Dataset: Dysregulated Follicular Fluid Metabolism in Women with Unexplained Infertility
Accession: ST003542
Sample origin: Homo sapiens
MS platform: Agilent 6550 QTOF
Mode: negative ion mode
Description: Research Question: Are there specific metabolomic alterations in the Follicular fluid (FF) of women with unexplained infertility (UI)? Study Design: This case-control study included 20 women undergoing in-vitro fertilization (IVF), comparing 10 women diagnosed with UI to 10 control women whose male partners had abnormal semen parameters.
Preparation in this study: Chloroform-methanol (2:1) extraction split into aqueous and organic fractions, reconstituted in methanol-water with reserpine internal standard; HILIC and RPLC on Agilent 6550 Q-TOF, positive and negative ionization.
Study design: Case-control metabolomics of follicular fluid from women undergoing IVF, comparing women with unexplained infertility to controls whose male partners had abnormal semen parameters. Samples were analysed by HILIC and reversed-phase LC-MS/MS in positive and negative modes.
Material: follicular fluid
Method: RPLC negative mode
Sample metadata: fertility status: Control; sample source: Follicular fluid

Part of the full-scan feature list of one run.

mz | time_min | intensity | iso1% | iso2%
194.9215 | 21.16 | 7.0e2 | - | -
317.8222 | 21.16 | 4.0e2 | - | -
168.9854 | 21.16 | 4.0e2 | - | -
154.9888 | 21.18 | 4.1e2 | - | -
170.9400 | 21.20 | 9.1e2 | - | -
208.8986 | 21.20 | 5.6e2 | - | -
220.9790 | 21.20 | 5.4e2 | - | -
112.9781 | 21.20 | 5.1e2 | - | -
228.9820 | 21.20 | 5.0e2 | - | -
154.9548 | 21.21 | 9.8e2 | - | -
232.9195 | 21.21 | 7.9e2 | - | -
348.8813 | 21.21 | 5.8e2 | - | -
112.9024 | 21.21 | 5.8e2 | - | -
154.9854 | 21.21 | 5.1e2 | - | -
320.7362 | 21.21 | 4.1e2 | - | -
229.8684 | 21.21 | 3.2e2 | - | -
156.9494 | 21.23 | 1.6e3 | - | -
200.9157 | 21.23 | 9.2e2 | - | -
180.9669 | 21.23 | 6.9e2 | - | -
170.9837 | 21.25 | 5.8e2 | - | -
130.9846 | 21.25 | 4.3e2 | - | -
234.9221 | 21.26 | 1.2e3 | - | -
228.9560 | 21.26 | 5.3e2 | - | -
261.8094 | 21.26 | 3.5e2 | - | -
178.9710 | 21.28 | 7.4e2 | - | -
280.9776 | 21.28 | 5.4e2 | - | -
185.8687 | 21.28 | 4.9e2 | - | -
194.9006 | 21.28 | 4.7e2 | - | -
192.8804 | 21.30 | 5.5e2 | - | -
192.9812 | 21.30 | 5.3e2 | - | -
210.8362 | 21.30 | 4.2e2 | - | -
281.2419 | 21.30 | 2.9e2 | - | -
155.9057 | 21.33 | 4.2e2 | - | -
190.8865 | 21.35 | 3.5e2 | - | -
180.9833 | 21.37 | 8.1e2 | - | -
256.8152 | 21.37 | 5.6e2 | - | -
135.8907 | 21.37 | 5.4e2 | - | -
263.8455 | 21.37 | 4.3e2 | - | -
159.8543 | 21.38 | 6.9e2 | - | -
230.9808 | 21.38 | 6.3e2 | - | -
246.9180 | 21.38 | 6.1e2 | - | -
185.8712 | 21.38 | 5.5e2 | - | -
165.8303 | 21.38 | 4.6e2 | - | -
254.7640 | 21.38 | 4.0e2 | - | -
202.7961 | 21.40 | 5.5e2 | - | -
110.9035 | 21.42 | 8.6e2 | - | -
210.8934 | 21.42 | 8.2e2 | - | -
266.7912 | 21.42 | 6.3e2 | - | -
258.9116 | 21.42 | 5.5e2 | - | -
212.8900 | 21.42 | 3.9e2 | - | -
192.9242 | 21.43 | 8.8e2 | - | -
280.9340 | 21.43 | 7.1e2 | - | -
176.8326 | 21.43 | 6.8e2 | - | -
115.9163 | 21.43 | 5.8e2 | - | -
228.9536 | 21.43 | 5.3e2 | - | -
210.9428 | 21.43 | 5.2e2 | - | -
220.9784 | 21.43 | 4.6e2 | - | -
253.8189 | 21.45 | 6.5e2 | - | -
121.0247 | 21.45 | 4.0e2 | - | -
165.8360 | 21.47 | 6.0e2 | - | -
171.0145 | 21.47 | 3.2e2 | - | -
103.9170 | 21.47 | 3.2e2 | - | -
148.9433 | 21.47 | 3.2e2 | - | -
234.9228 | 21.48 | 8.7e2 | - | -
270.8987 | 21.48 | 8.1e2 | - | -
260.7793 | 21.48 | 5.9e2 | - | -
260.9256 | 21.48 | 4.7e2 | - | -
224.9918 | 21.48 | 4.4e2 | - | -
216.9165 | 21.48 | 4.3e2 | - | -
306.9319 | 21.48 | 4.1e2 | - | -
142.9878 | 21.48 | 3.5e2 | - | -
158.9154 | 21.50 | 7.8e2 | - | -
137.0193 | 21.50 | 3.8e2 | - | -
256.9509 | 21.53 | 5.3e2 | - | -
236.8928 | 21.53 | 5.3e2 | - | -
130.9207 | 21.53 | 4.4e2 | - | -
228.8502 | 21.53 | 4.3e2 | - | -
118.9219 | 21.53 | 2.7e2 | - | -
200.9163 | 21.55 | 1.0e3 | - | -
131.8852 | 21.55 | 8.1e2 | - | -
268.9069 | 21.55 | 5.5e2 | - | -
170.8259 | 21.55 | 5.2e2 | - | -
258.7581 | 21.55 | 4.1e2 | - | -
142.9419 | 21.57 | 6.5e2 | - | -
158.9472 | 21.57 | 5.4e2 | - | -
218.9821 | 21.57 | 5.0e2 | - | -
186.9934 | 21.57 | 4.3e2 | - | -
268.9774 | 21.58 | 4.5e2 | - | -
144.9887 | 21.58 | 3.9e2 | - | -
204.9846 | 21.60 | 7.9e2 | - | -
186.8693 | 21.60 | 7.5e2 | - | -
254.7634 | 21.60 | 5.7e2 | - | -
135.8926 | 21.60 | 5.5e2 | - | -
229.8692 | 21.60 | 4.4e2 | - | -
187.8683 | 21.60 | 4.4e2 | - | -
222.9160 | 21.60 | 3.7e2 | - | -
198.9480 | 21.62 | 1.7e3 | - | -
181.8909 | 21.62 | 5.4e2 | - | -
168.8255 | 21.62 | 4.7e2 | - | -
222.8387 | 21.62 | 4.0e2 | - | -
